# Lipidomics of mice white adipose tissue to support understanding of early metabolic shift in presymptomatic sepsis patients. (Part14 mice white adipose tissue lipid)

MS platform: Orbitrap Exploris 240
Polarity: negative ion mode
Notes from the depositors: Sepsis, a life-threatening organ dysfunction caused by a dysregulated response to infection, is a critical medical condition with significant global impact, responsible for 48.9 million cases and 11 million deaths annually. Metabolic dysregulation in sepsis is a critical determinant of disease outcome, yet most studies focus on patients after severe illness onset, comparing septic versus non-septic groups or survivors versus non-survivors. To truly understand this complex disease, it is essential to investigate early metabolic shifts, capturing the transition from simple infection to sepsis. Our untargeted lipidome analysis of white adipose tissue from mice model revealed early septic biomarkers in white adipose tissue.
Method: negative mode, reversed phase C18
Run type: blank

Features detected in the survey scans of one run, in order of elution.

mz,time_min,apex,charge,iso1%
509.879,21.18,2.7e4,-,-
693.790,21.20,4.7e4,-,-
609.826,21.20,3.9e4,-,-
575.803,21.20,2.9e4,-,-
473.851,21.21,5.0e4,-,-
381.859,21.21,3.8e4,-,-
826.754,21.21,3.3e4,-,-
712.777,21.22,5.6e4,-,-
243.947,21.22,3.1e4,-,-
1040.680,21.22,2.9e4,-,-
402.916,21.22,2.7e4,-,-
796.741,21.22,2.6e4,-,-
655.821,21.22,2.4e4,-,-
498.850,21.23,4.5e4,-,-
368.889,21.23,4.2e4,-,-
273.960,21.23,3.8e4,-,-
541.839,21.23,3.6e4,-,-
848.749,21.23,3.4e4,-,-
300.902,21.23,3.1e4,-,-
739.784,21.23,3.1e4,-,-
754.758,21.23,2.7e4,-,-
852.752,21.23,2.7e4,-,-
702.754,21.23,2.6e4,-,-
625.803,21.24,5.0e4,-,-
598.793,21.24,4.2e4,-,-
978.706,21.24,3.7e4,-,-
755.761,21.24,3.7e4,-,-
904.764,21.24,3.1e4,-,-
596.010,21.24,3.0e4,-,-
624.855,21.24,2.9e4,-,-
315.075,21.24,2.5e4,-,-
836.779,21.25,5.9e4,-,-
910.721,21.25,3.9e4,-,-
458.861,21.25,2.9e4,-,-
628.809,21.26,5.7e4,-,-
758.768,21.26,3.4e4,-,-
920.739,21.26,3.4e4,-,-
842.734,21.27,4.3e4,-,-
441.892,21.28,4.1e4,-,-
359.871,21.28,3.6e4,-,-
